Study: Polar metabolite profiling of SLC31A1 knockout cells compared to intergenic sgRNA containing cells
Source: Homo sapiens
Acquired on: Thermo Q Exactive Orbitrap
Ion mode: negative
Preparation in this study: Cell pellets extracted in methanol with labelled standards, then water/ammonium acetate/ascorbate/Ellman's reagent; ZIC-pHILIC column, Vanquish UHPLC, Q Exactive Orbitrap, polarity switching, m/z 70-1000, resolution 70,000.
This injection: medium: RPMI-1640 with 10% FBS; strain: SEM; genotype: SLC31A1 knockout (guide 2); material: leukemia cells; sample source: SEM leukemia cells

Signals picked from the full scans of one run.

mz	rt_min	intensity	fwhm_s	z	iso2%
428.933	5.53	4.9e5	23	-	-
277.019	5.55	7.3e5	8	-	-
128.035	5.55	7.0e5	30	-	-
80.965	5.57	8.9e5	15	-	-
212.018	5.57	5.4e5	21	-	-
197.977	5.57	4.7e5	25	-	-
151.040	5.59	6.6e5	16	-	-
153.946	5.59	5.2e5	25	-	-
84.444	5.59	3.2e5	8	-	-
154.003	5.61	9.9e5	10	-	-
108.003	5.61	7.4e5	12	-	-
275.021	5.61	6.4e5	16	-	-
230.995	5.61	4.7e5	22	-	-
261.973	5.61	4.0e5	9	-	-
76.970	5.63	7.5e5	15	-	-
126.968	5.63	3.9e5	14	-	-
147.020	5.63	3.7e5	40	-	-
152.985	5.65	1.1e6	5	-	-
245.030	5.65	6.6e5	14	-	-
394.877	5.67	6.1e5	8	-	-
169.008	5.67	4.2e5	22	-	-
94.996	5.69	5.9e5	5	-	-
494.890	5.71	7.9e5	38	-	-
427.940	5.71	6.8e5	24	-	-
152.985	5.73	9.5e5	7	-	-
213.041	5.73	6.5e5	15	-	-
136.994	5.75	4.7e5	21	-	-
95.980	5.77	3.8e5	35	-	-
306.971	5.78	1.3e6	9	-	-
395.188	5.78	5.7e5	18	-	-
232.986	5.78	4.6e5	16	-	-
123.009	5.78	4.6e5	8	-	-
202.987	5.78	3.6e5	14	-	-
245.971	5.80	9.1e5	39	-	-
258.090	5.80	7.6e5	12	-	-
108.003	5.80	4.3e5	8	-	-
307.125	5.80	4.0e5	8	-	-
152.985	5.82	9.3e5	28	-	-
395.015	5.82	8.6e5	25	-	-
255.233	5.82	7.3e5	52	-	-
366.971	5.82	6.6e5	77	-	-
234.969	5.82	5.2e5	10	-	-
626.954	5.84	6.8e5	86	-	-
123.994	5.84	5.5e5	21	-	-
138.968	5.84	4.4e5	9	-	-
380.985	5.86	9.6e5	40	-	-
286.919	5.86	7.8e5	10	-	-
139.023	5.86	4.6e5	20	-	-
260.969	5.86	4.4e5	14	-	-
165.019	5.86	3.1e5	10	-	-
395.054	5.88	6.2e5	10	-	-
290.991	5.88	3.1e5	15	-	-
472.943	5.90	3.8e5	33	-	-
163.113	5.90	3.8e5	12	-	-
179.995	5.90	2.9e5	35	-	-
120.999	5.92	8.5e5	16	-	-
164.018	5.92	2.9e5	16	-	-
395.046	5.94	7.0e5	10	-	-
258.990	5.94	2.7e5	16	-	-
395.995	5.96	1.2e6	30	-	-
394.743	5.96	5.6e5	23	-	-
261.975	5.96	5.5e5	8	-	-
88.107	5.98	4.0e5	14	-	-
106.996	6.00	1.3e6	14	-	-
108.003	6.00	5.6e5	9	-	-
151.040	6.00	3.3e5	6	-	-
228.007	6.02	3.4e5	14	-	-
122.025	6.02	2.7e5	31	-	-
395.168	6.03	1.3e6	13	-	-
87.997	6.03	9.1e5	8	-	-
258.089	6.03	3.2e5	20	-	-
814.922	6.05	6.8e5	57	-	-
791.018	6.05	4.8e5	23	-	-
428.932	6.05	3.7e5	17	-	-
198.986	6.05	2.4e5	13	-	-
256.973	6.07	3.7e5	8	-	-
257.871	6.07	3.7e5	16	-	-
828.897	6.07	3.5e5	29	-	-
145.014	6.07	2.7e5	21	-	-
201.021	6.07	2.2e5	8	-	-
88.218	6.07	1.8e5	17	-	-
396.174	6.09	3.1e5	27	-	-
244.007	6.09	3.1e5	7	-	-
310.977	6.11	3.9e5	21	-	-
150.002	6.11	3.9e5	15	-	-
151.981	6.13	1.2e6	22	-	-
153.999	6.15	7.6e5	10	-	-
307.126	6.15	2.7e5	22	-	-
183.987	6.15	2.0e5	12	-	-
761.972	6.17	3.8e5	12	-	-
396.934	6.17	3.8e5	24	-	-
153.947	6.17	2.0e5	23	-	-
394.750	6.19	1.0e6	15	-	-
87.997	6.19	8.1e5	13	-	-
106.996	6.21	9.3e5	6	-	-
394.885	6.21	4.8e5	16	-	-
135.971	6.21	3.7e5	22	-	-
395.038	6.21	3.1e5	14	-	-
197.977	6.21	3.0e5	15	-	-
395.761	6.21	2.6e5	9	-	-
